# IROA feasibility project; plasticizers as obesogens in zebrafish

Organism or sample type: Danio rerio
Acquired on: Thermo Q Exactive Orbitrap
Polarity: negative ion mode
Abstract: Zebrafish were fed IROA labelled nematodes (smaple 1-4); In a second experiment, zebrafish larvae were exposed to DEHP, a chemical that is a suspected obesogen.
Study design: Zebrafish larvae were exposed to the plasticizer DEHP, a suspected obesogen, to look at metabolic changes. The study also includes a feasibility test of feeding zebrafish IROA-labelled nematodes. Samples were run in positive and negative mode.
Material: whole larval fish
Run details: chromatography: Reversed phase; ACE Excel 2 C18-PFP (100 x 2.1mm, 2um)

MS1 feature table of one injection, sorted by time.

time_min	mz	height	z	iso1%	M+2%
0.65	663.867	2.4e4	-	-	-
0.65	365.034	2.3e4	-	-	-
0.65	652.955	2.2e4	-	-	-
0.66	466.881	1.4e5	-	-	-
0.66	602.855	1.3e5	1	10	-
0.66	738.834	1.0e5	1	32	-
0.66	892.797	8.8e4	-	-	-
0.66	462.879	7.4e4	-	-	-
0.66	306.907	7.1e4	-	-	-
0.66	378.888	6.3e4	-	-	-
0.66	772.798	5.7e4	-	-	-
0.66	874.809	5.5e4	-	-	-
0.66	698.867	5.3e4	-	-	-
0.66	736.811	5.2e4	-	-	-
0.66	816.827	4.8e4	-	-	-
0.66	754.801	4.5e4	-	-	-
0.66	890.779	4.3e4	-	-	-
0.66	530.836	4.2e4	-	-	-
0.66	822.793	4.2e4	-	-	-
0.66	748.829	4.1e4	-	-	-
0.66	690.830	3.8e4	-	-	-
0.66	506.840	3.7e4	-	-	-
0.66	500.845	3.1e4	-	-	-
0.66	872.788	2.8e4	-	-	-
0.66	206.952	2.6e4	-	-	-
0.66	113.981	2.5e4	-	-	-
0.66	616.812	2.3e4	-	-	-
0.66	195.986	2.3e4	-	-	-
0.66	412.851	2.2e4	-	-	-
0.66	517.883	2.2e4	-	-	-
0.66	436.950	2.0e4	-	-	-
0.66	196.947	1.4e5	-	-	-
0.66	534.868	1.3e5	1	16	-
0.66	348.896	1.3e5	-	-	-
0.66	398.894	1.0e5	-	-	-
0.66	824.812	9.9e4	-	-	-
0.66	350.899	8.4e4	-	-	-
0.66	464.867	7.6e4	-	-	-
0.66	280.908	6.2e4	-	-	-
0.66	618.828	6.0e4	-	-	-
0.66	668.825	5.2e4	-	-	-
0.66	686.816	5.0e4	-	-	-
0.66	636.817	4.3e4	-	-	-
0.66	960.783	4.2e4	-	-	-
0.66	486.871	3.6e4	-	-	-
0.66	510.880	3.5e4	-	-	-
0.66	300.974	3.1e4	-	-	-
0.66	624.826	2.9e4	-	-	-
0.66	798.807	2.8e4	-	-	-
0.66	908.775	2.6e4	-	-	-
0.66	441.898	2.6e4	-	-	-
0.66	578.869	2.5e4	-	-	-
0.66	958.766	2.1e4	-	-	-
0.66	568.833	4.8e4	-	-	-
0.66	394.863	4.6e4	-	-	-
0.66	482.856	4.5e4	-	-	-
0.66	550.843	4.1e4	-	-	-
0.66	462.850	4.1e4	-	-	-
0.66	328.890	4.0e4	-	-	-
0.66	278.892	3.4e4	-	-	-
0.66	358.946	3.3e4	-	-	-
0.66	596.837	3.1e4	-	-	-
0.66	574.854	2.8e4	-	-	-
0.66	662.838	2.8e4	-	-	-
0.66	368.961	2.2e4	-	-	-
0.66	225.966	2.1e4	-	-	-
0.66	359.926	2.0e4	-	-	-
0.66	645.946	2.0e4	-	-	-
0.66	311.958	1.9e4	-	-	-
0.67	322.905	8.3e4	-	-	-
0.67	418.882	5.7e4	-	-	-
0.67	270.890	5.4e4	-	-	-
0.67	380.006	5.0e4	-	-	-
0.67	680.823	3.9e4	-	-	-
0.67	447.994	2.3e4	-	-	-
0.67	328.916	1.0e5	-	-	-
0.67	358.026	8.9e4	-	-	-
0.67	426.011	6.9e4	-	-	-
0.67	494.000	5.5e4	-	-	-
0.67	312.020	4.9e4	-	-	-
0.67	610.828	3.4e4	-	-	-
0.67	561.985	3.1e4	-	-	-
0.67	423.996	2.4e4	-	-	-
0.67	441.987	1.9e4	-	-	-
0.67	629.976	1.9e4	-	-	-
0.67	290.036	1.3e5	-	-	-
0.67	375.984	6.4e4	-	-	-
0.67	184.970	5.5e4	-	-	-
0.67	456.869	5.1e4	-	-	-
0.67	443.973	4.6e4	-	-	-
0.67	356.007	2.7e4	-	-	-
0.67	246.971	2.5e4	-	-	-
0.67	511.960	2.4e4	-	-	-
0.67	373.997	2.2e4	-	-	-
0.67	327.992	2.2e4	-	-	-
0.67	202.903	2.1e4	-	-	-
0.67	238.023	1.9e4	-	-	-
0.68	298.917	1.1e5	-	-	-
0.68	338.889	9.9e4	-	-	-
0.68	307.997	9.4e4	-	-	-
0.68	270.902	9.1e4	-	-	-
0.68	300.931	6.3e4	-	-	-
0.68	207.999	6.0e4	-	-	-
0.68	377.065	5.0e4	-	-	-
0.68	366.904	4.8e4	-	-	-
0.68	142.012	3.9e4	-	-	-
0.68	300.912	2.7e4	-	-	-
0.68	394.997	2.6e4	-	-	-
0.68	445.053	2.5e4	-	-	-
0.68	305.982	2.3e4	-	-	-
0.68	432.900	1.3e5	-	-	-
0.68	126.944	1.3e5	-	-	-
0.68	266.040	1.1e5	-	-	-
0.68	240.010	1.1e5	-	-	-
0.68	327.009	1.1e5	-	-	-
0.68	225.062	1.1e5	-	-	-
0.68	199.033	9.9e4	-	-	-
0.68	180.931	7.9e4	-	-	-
0.68	309.079	7.0e4	-	-	-
0.68	331.113	5.8e4	-	-	-
0.68	352.903	5.0e4	-	-	-
0.68	544.879	4.7e4	-	-	-
0.68	176.044	4.5e4	-	-	-
0.68	214.934	4.4e4	-	-	-
0.68	144.028	3.2e4	-	-	-
0.68	218.937	2.6e4	-	-	-
0.68	409.997	2.1e4	-	-	-
0.68	99.020	2.0e4	-	-	-
0.68	244.898	1.0e5	-	-	-
0.68	274.021	9.1e4	-	-	-
0.68	293.063	7.8e4	-	-	-
0.68	238.901	7.2e4	-	-	-
0.68	74.024	6.9e4	-	-	-
0.68	224.911	6.3e4	-	-	-
0.68	278.929	5.7e4	-	-	-
0.68	173.957	5.6e4	-	-	-
0.68	170.944	4.7e4	-	-	-
0.68	223.985	4.6e4	-	-	-
0.68	285.081	4.3e4	-	-	-
0.68	214.018	4.0e4	-	-	-
0.68	236.916	3.8e4	-	-	-
0.68	238.912	2.7e4	-	-	-
0.68	482.977	2.5e4	-	-	-
0.68	243.023	2.4e4	-	-	-
0.68	560.846	2.2e4	-	-	-
0.68	244.058	1.8e4	-	-	-
0.69	310.901	1.1e5	1	21	-
0.69	222.916	1.0e5	-	-	-
0.69	266.906	1.0e5	-	-	-
0.69	212.020	9.7e4	-	-	-
0.69	370.868	9.0e4	1	33	-
0.69	252.038	8.8e4	-	-	-
0.69	371.000	8.7e4	-	-	-
0.69	202.012	8.5e4	-	-	-
0.69	163.991	7.4e4	-	-	-
0.69	448.870	4.5e4	-	-	-
0.69	251.005	4.1e4	-	-	-
0.69	234.870	3.6e4	-	-	-
0.69	273.971	2.8e4	-	-	-
0.69	351.021	2.8e4	-	-	-
0.69	386.864	2.7e4	-	-	-
0.69	226.928	2.3e4	-	-	-
0.69	142.975	1.3e5	-	-	-
0.69	170.902	9.9e4	-	-	-
0.69	136.962	9.8e4	-	-	-
0.69	232.902	8.8e4	-	-	-
0.69	224.921	8.7e4	-	-	-
0.69	89.011	8.6e4	-	-	-
0.69	316.981	8.4e4	-	-	-
0.69	140.986	8.3e4	-	-	-
0.69	340.930	7.7e4	-	-	-
0.69	113.035	7.6e4	-	-	-
0.69	418.904	7.0e4	-	-	-
0.69	456.845	6.4e4	-	-	-
0.69	394.844	5.8e4	-	-	-
0.69	74.961	5.6e4	-	-	-
0.69	189.005	5.3e4	-	-	-
0.69	292.891	5.0e4	-	-	-
0.69	332.846	4.6e4	-	-	-
0.69	229.023	4.6e4	-	-	-
0.69	448.997	4.3e4	-	-	-
0.69	268.903	4.1e4	-	-	-
0.69	228.077	4.0e4	-	-	-
0.69	190.038	3.8e4	-	-	-
0.69	334.844	3.3e4	-	-	-
0.69	162.920	3.3e4	-	-	-
0.69	290.861	3.0e4	-	-	-
0.69	138.915	3.0e4	-	-	-
0.69	430.835	2.9e4	-	-	-
0.69	197.970	2.9e4	-	-	-
0.69	259.970	2.9e4	-	-	-
0.69	256.877	2.8e4	-	-	-
0.69	102.019	2.7e4	-	-	-
0.69	233.924	2.5e4	-	-	-
0.69	237.054	2.5e4	-	-	-
0.69	214.883	1.1e5	-	-	-
0.69	136.918	1.0e5	-	-	-
0.69	98.955	1.0e5	-	-	-
0.69	378.981	9.7e4	-	-	-
0.69	434.864	9.1e4	-	-	-
0.69	98.974	8.2e4	-	-	-
0.69	237.988	8.0e4	-	-	-
0.69	426.883	7.8e4	-	-	-
0.69	424.856	7.2e4	-	-	-
0.69	276.885	7.0e4	-	-	-
0.69	489.018	6.3e4	-	-	-
0.69	114.019	5.8e4	-	-	-
0.69	108.902	5.8e4	-	-	-
0.69	262.953	5.7e4	-	-	-
0.69	510.997	5.0e4	-	-	-
0.69	478.876	4.3e4	-	-	-
0.69	450.835	4.3e4	-	-	-
0.69	110.899	3.8e4	-	-	-
0.69	352.859	3.8e4	-	-	-
0.69	152.883	3.6e4	-	-	-
0.69	88.899	3.5e4	-	-	-
0.69	150.887	3.4e4	-	-	-
0.69	275.089	3.3e4	-	-	-
0.69	253.924	3.0e4	-	-	-
0.69	236.942	2.8e4	-	-	-
0.69	366.887	2.8e4	-	-	-
0.69	183.963	2.5e4	-	-	-
0.69	386.998	2.5e4	-	-	-
0.69	127.999	2.4e4	-	-	-
0.69	174.101	2.0e4	-	-	-
0.70	349.018	1.2e5	-	-	-
0.70	390.867	1.2e5	1	25	-
0.70	243.966	1.1e5	-	-	-
0.70	412.883	9.8e4	-	-	-
0.70	235.985	9.7e4	-	-	-
0.70	361.077	8.1e4	-	-	-
0.70	252.905	7.9e4	-	-	-
0.70	209.934	6.9e4	-	-	-
0.70	312.891	6.4e4	-	-	-
0.70	364.889	6.3e4	-	-	-
0.70	244.007	6.1e4	-	-	-
0.70	329.040	6.1e4	-	-	-
0.70	476.959	5.2e4	-	-	-
0.70	271.033	3.1e4	-	-	-
0.70	146.010	2.9e4	-	-	-
0.70	243.956	2.4e4	-	-	-
0.70	234.914	9.1e4	-	-	-
0.70	189.989	8.8e4	-	-	-
0.70	467.033	7.6e4	-	-	-
0.70	400.896	7.6e4	-	-	-
0.70	266.968	6.5e4	-	-	-
0.70	181.966	6.3e4	-	-	-
0.70	369.057	6.2e4	-	-	-
0.70	148.025	4.8e4	-	-	-
0.70	408.875	3.8e4	-	-	-
0.70	191.986	3.2e4	-	-	-
0.70	251.989	1.1e5	-	-	-
0.70	261.001	6.1e4	-	-	-
0.70	307.059	5.9e4	-	-	-
0.70	268.984	5.8e4	-	-	-
0.70	341.944	4.7e4	-	-	-
0.70	426.853	3.3e4	-	-	-
0.70	372.858	3.2e4	-	-	-
0.70	221.975	3.1e4	-	-	-
0.70	384.036	2.7e4	-	-	-
0.70	510.803	2.6e4	-	-	-
0.70	299.076	2.4e4	-	-	-
0.71	230.006	1.2e5	-	-	-
0.71	289.034	8.2e4	-	-	-
0.71	206.870	8.2e4	-	-	-
0.71	174.107	5.9e4	-	-	-
0.71	268.869	5.7e4	-	-	-
0.71	322.889	4.9e4	-	-	-
0.71	89.024	4.1e4	-	-	-
0.71	312.025	3.6e4	-	-	-
0.71	247.054	3.4e4	-	-	-
0.71	111.009	3.0e4	-	-	-
0.71	149.009	3.0e4	-	-	-
0.71	284.842	2.8e4	-	-	-
0.71	79.956	2.8e4	-	-	-
0.71	484.823	2.2e4	-	-	-
0.71	318.975	7.1e4	-	-	-
0.71	115.004	6.6e4	-	-	-
0.71	245.057	4.7e4	-	-	-
0.71	428.848	3.5e4	-	-	-
0.71	398.025	2.6e4	-	-	-
0.71	214.003	2.4e4	-	-	-
0.71	316.963	2.1e4	-	-	-
0.71	196.037	1.3e5	-	-	-
0.71	156.895	8.5e4	-	-	-
0.71	218.078	4.4e4	-	-	-
0.71	179.029	3.9e4	-	-	-
0.71	260.889	3.1e4	-	-	-
0.71	201.051	2.4e4	-	-	-
0.71	120.002	2.3e4	-	-	-
0.72	300.049	1.2e5	-	-	-
0.72	288.950	9.7e4	-	-	-
0.72	199.044	8.1e4	-	-	-
0.72	87.008	7.4e4	-	-	-
0.72	272.054	7.3e4	-	-	-
0.72	280.035	5.2e4	-	-	-
0.72	88.040	5.0e4	-	-	-
0.72	152.002	4.8e4	-	-	-
0.72	270.938	4.6e4	-	-	-
0.72	220.032	4.5e4	-	-	-
0.72	118.987	4.3e4	-	-	-
0.72	265.020	4.2e4	-	-	-
0.72	183.036	4.2e4	-	-	-
0.72	198.888	3.7e4	-	-	-
0.72	249.038	3.2e4	-	-	-
0.72	178.834	3.1e4	-	-	-
0.72	384.093	2.8e4	-	-	-
0.72	146.059	2.8e4	-	-	-
0.72	181.038	1.3e5	-	-	-
0.72	276.040	1.1e5	-	-	-
0.72	269.051	9.3e4	-	-	-
0.72	231.978	9.2e4	-	-	-
0.72	256.975	6.7e4	-	-	-
0.72	301.012	6.2e4	-	-	-
0.72	193.035	5.1e4	-	-	-
0.72	74.024	4.7e4	-	-	-
0.72	260.968	4.6e4	-	-	-
0.72	209.975	4.1e4	-	-	-
0.72	216.899	3.3e4	-	-	-
0.72	323.043	3.1e4	-	-	-
0.72	411.091	3.0e4	-	-	-
0.72	307.009	2.7e4	-	-	-
0.72	362.050	2.5e4	-	-	-
0.72	138.031	2.2e4	-	-	-
0.72	128.900	1.9e4	-	-	-
0.72	278.980	1.0e5	-	-	-
0.72	88.966	9.4e4	-	-	-
0.72	127.051	9.0e4	-	-	-
0.72	164.836	7.5e4	-	-	-
0.72	193.816	7.1e4	-	-	-
0.72	294.052	5.5e4	-	-	-
0.72	260.981	4.9e4	-	-	-
0.72	188.067	4.8e4	-	-	-
0.72	146.867	3.8e4	-	-	-
0.72	126.903	3.0e4	-	-	-
0.72	257.039	2.9e4	-	-	-
0.72	158.847	2.4e4	-	-	-
0.72	136.863	2.1e4	-	-	-
0.73	168.043	1.2e5	-	-	-
0.73	78.918	1.0e5	-	-	-
0.73	223.045	8.3e4	-	-	-
0.73	310.992	8.0e4	-	-	-
0.73	321.045	6.6e4	-	-	-
0.73	223.036	4.9e4	-	-	-
0.73	212.961	4.6e4	-	-	-
0.73	497.044	4.6e4	-	-	-
0.73	148.990	4.4e4	-	-	-
0.73	466.126	4.0e4	-	-	-
0.73	279.980	3.6e4	-	-	-
0.73	559.044	3.0e4	-	-	-
0.73	254.963	2.9e4	-	-	-
0.73	421.034	2.9e4	-	-	-
0.73	178.072	2.4e4	-	-	-
0.73	423.032	2.2e4	-	-	-
0.73	245.043	1.3e5	-	-	-
0.73	365.050	6.4e4	-	-	-
0.73	215.996	6.0e4	-	-	-
0.73	188.984	5.2e4	-	-	-
0.73	435.046	4.7e4	-	-	-
0.73	437.041	4.5e4	-	-	-
0.73	364.054	4.4e4	-	-	-
0.73	285.049	2.3e4	-	-	-
0.73	172.831	2.0e4	-	-	-
0.74	174.986	1.2e5	-	-	-
0.74	239.008	8.3e4	-	-	-
0.74	173.990	7.3e4	-	-	-
0.74	139.997	7.1e4	-	-	-
0.74	241.012	6.7e4	-	-	-
0.74	172.005	6.2e4	-	-	-
0.74	142.991	4.9e4	-	-	-
0.74	166.924	4.3e4	-	-	-
0.74	139.980	3.1e4	-	-	-
0.74	136.932	2.9e4	-	-	-
0.74	159.993	2.8e4	-	-	-
0.74	170.833	2.1e4	-	-	-
0.74	122.966	2.0e4	-	-	-
0.74	228.064	8.6e4	-	-	-
0.74	218.993	8.0e4	-	-	-
0.74	445.073	4.0e4	-	-	-
0.74	208.917	3.6e4	-	-	-
0.74	244.024	3.3e4	-	-	-
0.74	325.124	3.1e4	-	-	-
0.74	288.023	2.9e4	-	-	-
0.74	298.114	2.8e4	-	-	-
0.74	153.015	2.7e4	-	-	-
0.74	305.048	2.6e4	-	-	-
0.74	172.990	2.5e4	-	-	-
0.74	258.971	2.4e4	-	-	-
0.74	283.015	2.2e4	-	-	-
0.74	157.995	2.1e4	-	-	-
0.74	134.011	2.0e4	-	-	-
0.74	313.042	2.0e4	-	-	-
0.74	190.002	1.3e5	-	-	-
0.74	101.024	1.2e5	-	-	-
0.74	140.976	1.2e5	-	-	-
0.74	160.990	1.2e5	-	-	-
0.74	289.020	9.8e4	-	-	-
0.74	117.000	8.0e4	-	-	-
0.74	487.177	7.4e4	-	-	-
0.74	234.008	7.1e4	-	-	-
